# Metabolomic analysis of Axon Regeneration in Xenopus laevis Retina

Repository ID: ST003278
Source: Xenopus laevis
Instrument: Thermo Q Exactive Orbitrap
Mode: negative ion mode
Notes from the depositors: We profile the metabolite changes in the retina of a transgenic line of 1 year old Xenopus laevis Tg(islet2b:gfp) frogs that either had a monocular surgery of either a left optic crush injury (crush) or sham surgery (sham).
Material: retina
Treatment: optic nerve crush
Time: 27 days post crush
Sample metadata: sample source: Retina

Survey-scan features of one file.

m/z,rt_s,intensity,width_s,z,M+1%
170.870,286,2.9e4,10,-,-
193.815,286,2.3e4,4,-,-
180.972,286,2.2e4,5,-,-
172.867,286,2.1e4,8,-,-
162.842,286,7.4e3,5,-,-
164.839,286,6.0e3,9,-,-
137.008,286,6.0e3,10,-,-
238.931,286,5.5e3,13,-,-
200.805,286,5.3e3,14,-,-
108.901,286,4.4e3,12,-,-
160.838,286,4.3e3,8,-,-
253.827,286,3.8e3,15,-,-
256.822,286,3.8e3,9,-,-
217.865,286,3.6e3,18,-,-
285.718,286,2.7e3,7,-,-
156.895,286,2.7e3,9,-,-
297.744,286,2.4e3,17,-,-
415.647,286,2.4e3,14,-,-
116.003,287,3.2e3,19,-,-
102.956,290,1.4e4,9,-,-
132.867,291,1.5e4,4,-,-
180.972,291,1.3e4,3,-,-
92.927,291,1.2e4,17,-,-
259.816,291,1.0e4,5,-,-
128.958,291,6.1e3,3,-,-
180.899,292,1.0e4,4,-,-
70.945,292,2.6e3,7,-,-
162.840,296,5.3e3,4,-,-
162.981,296,4.4e3,12,-,-
82.971,300,2.8e4,7,-,-
102.956,300,1.1e4,7,-,-
158.990,300,7.8e3,6,-,-
162.840,302,3.9e3,4,-,-
255.822,304,5.0e4,4,-,-
257.819,304,4.5e4,4,-,-
158.846,304,3.0e4,4,-,-
159.844,304,2.4e4,4,-,-
259.816,304,1.7e4,4,-,-
180.972,304,1.7e4,6,-,-
132.867,304,1.7e4,3,-,-
190.928,304,1.7e4,5,-,-
134.864,304,1.0e4,8,-,-
198.808,304,6.8e3,4,-,-
196.811,304,5.4e3,4,-,-
238.931,304,4.3e3,6,-,-
244.096,304,4.3e3,6,-,-
219.845,304,2.5e3,17,-,-
80.974,306,4.0e4,8,-,-
82.971,308,3.4e4,6,-,-
189.931,308,9.2e3,4,-,-
128.958,308,9.0e3,5,-,-
105.018,308,8.1e3,8,-,-
150.886,308,6.9e3,13,-,-
452.923,308,2.5e3,8,-,-
180.899,309,1.9e4,5,-,-
102.956,311,2.2e4,6,-,-
92.927,311,1.7e4,6,-,-
94.924,311,1.1e4,7,-,-
82.953,311,7.3e3,10,-,-
182.896,311,5.7e3,9,-,-
137.008,311,5.6e3,8,-,-
223.849,311,3.1e3,9,-,-
196.946,311,3.1e3,10,-,-
253.827,311,2.8e3,4,-,-
190.928,312,3.4e4,4,-,-
170.870,312,3.0e4,6,-,-
201.801,312,3.0e4,6,-,-
180.972,312,2.3e4,6,-,-
132.867,312,2.1e4,5,-,-
172.867,312,1.8e4,6,-,-
193.815,312,1.5e4,5,-,-
163.839,312,1.5e4,6,-,-
248.960,312,1.4e4,6,-,-
146.938,312,9.2e3,4,-,-
170.943,312,8.2e3,6,-,-
189.857,312,7.8e3,6,-,-
316.948,312,7.5e3,4,-,-
441.681,312,6.9e3,13,-,-
136.909,312,6.6e3,6,-,-
126.880,312,5.9e3,7,-,-
248.887,312,5.5e3,5,-,-
136.862,312,5.2e3,10,-,-
152.883,312,5.0e3,6,-,-
128.877,312,3.8e3,13,-,-
238.858,312,3.3e3,9,-,-
192.928,312,2.8e3,12,-,-
194.915,312,2.7e3,7,-,-
174.864,312,2.7e3,23,-,-
257.819,317,2.6e4,5,-,-
255.822,317,2.5e4,5,-,-
158.846,317,2.1e4,3,-,-
161.841,317,1.6e4,5,-,-
259.816,317,9.4e3,5,-,-
159.844,317,8.9e3,5,-,-
128.958,317,7.1e3,3,-,-
189.931,317,6.6e3,5,-,-
104.953,317,6.5e3,3,-,-
134.865,317,5.3e3,4,-,-
105.018,317,5.1e3,3,-,-
150.886,317,4.6e3,10,-,-
171.870,317,4.5e3,13,-,-
136.862,317,3.7e3,24,-,-
265.851,317,3.0e3,5,-,-
439.684,317,2.6e3,7,-,-
119.946,317,2.5e3,9,-,-
82.971,318,2.2e4,3,-,-
102.956,318,2.0e4,4,-,-
190.928,318,1.7e4,4,-,-
170.870,318,1.6e4,14,-,-
92.927,318,1.4e4,5,-,-
172.867,318,1.2e4,5,-,-
132.867,318,1.1e4,4,-,-
92.006,318,1.0e4,5,-,-
94.924,318,9.6e3,9,-,-
134.864,318,6.8e3,4,-,-
169.873,318,6.2e3,5,-,-
93.007,318,3.8e3,8,-,-
256.822,318,2.7e3,10,-,-
187.860,322,6.8e3,10,-,-
102.956,323,2.4e4,7,-,-
180.899,323,1.4e4,8,-,-
166.832,323,1.3e4,7,-,-
219.855,323,7.1e3,10,-,-
221.852,323,6.8e3,10,-,-
82.953,323,6.1e3,12,-,-
179.902,323,5.6e3,7,-,-
152.883,323,5.2e3,12,-,-
182.896,323,4.6e3,7,-,-
82.971,326,2.8e4,5,-,-
146.938,330,4.0e3,6,-,-
93.007,330,4.0e3,6,-,-
204.944,330,3.4e3,19,-,-
190.928,332,2.1e4,5,-,-
127.000,332,4.8e3,12,-,-
162.912,332,3.1e3,7,-,-
123.901,332,2.9e3,10,-,-
264.934,332,2.7e3,12,-,-
228.903,335,3.9e3,10,-,-
80.974,338,3.1e4,4,-,-
102.956,338,2.2e4,5,-,-
238.931,338,1.0e4,7,-,-
92.927,338,7.7e3,4,-,-
160.915,338,4.5e3,9,-,-
374.907,338,3.0e3,5,-,-
162.838,343,5.0e4,3,-,-
248.960,343,3.3e4,4,-,-
238.931,343,1.5e4,3,-,-
170.943,343,1.5e4,4,-,-
164.835,343,1.4e4,4,-,-
316.948,343,1.2e4,5,-,-
170.870,343,9.9e3,3,-,-
127.000,343,7.5e3,3,-,-
172.867,343,6.3e3,6,-,-
306.919,343,6.3e3,5,-,-
384.936,343,5.9e3,4,-,-
228.903,343,5.4e3,3,-,-
258.916,343,5.3e3,5,-,-
326.903,343,3.6e3,13,-,-
158.846,343,3.5e3,5,-,-
194.988,343,3.2e3,3,-,-
264.935,343,3.1e3,4,-,-
296.890,343,3.0e3,6,-,-
137.008,344,4.6e3,21,-,-
374.907,344,3.3e3,5,-,-
160.841,350,2.0e4,5,-,-
128.958,350,7.2e3,4,-,-
452.923,350,3.2e3,8,-,-
248.960,351,3.7e4,5,-,-
170.943,351,2.0e4,4,-,-
102.956,351,1.9e4,4,-,-
238.931,351,1.7e4,4,-,-
316.948,351,1.7e4,5,-,-
80.974,351,1.5e4,6,-,-
384.936,351,8.6e3,6,-,-
306.919,351,7.7e3,6,-,-
127.000,351,7.7e3,8,-,-
104.953,351,7.6e3,4,-,-
240.929,351,5.8e3,6,-,-
113.988,351,5.1e3,8,-,-
374.907,351,4.9e3,16,-,-
92.927,351,4.2e3,9,-,-
298.887,351,3.7e3,5,-,-
160.915,351,3.5e3,6,-,-
180.972,359,4.6e4,15,-,-
80.974,359,3.3e4,6,-,-
102.956,359,2.2e4,5,-,-
92.927,359,4.9e3,14,-,-
94.924,359,3.8e3,20,-,-
190.928,360,4.9e3,8,-,-
172.940,360,3.1e3,14,-,-
93.007,361,2.7e3,13,-,-
172.087,367,1.7e4,17,-,-
132.867,369,6.0e3,5,-,-
162.838,374,3.3e4,5,-,-
102.956,375,1.7e4,6,-,-
240.929,375,4.7e3,38,-,-
330.964,375,3.8e3,18,-,-
264.935,375,3.1e3,7,-,-
82.953,375,2.8e3,8,-,-
180.972,376,5.3e4,8,1,4
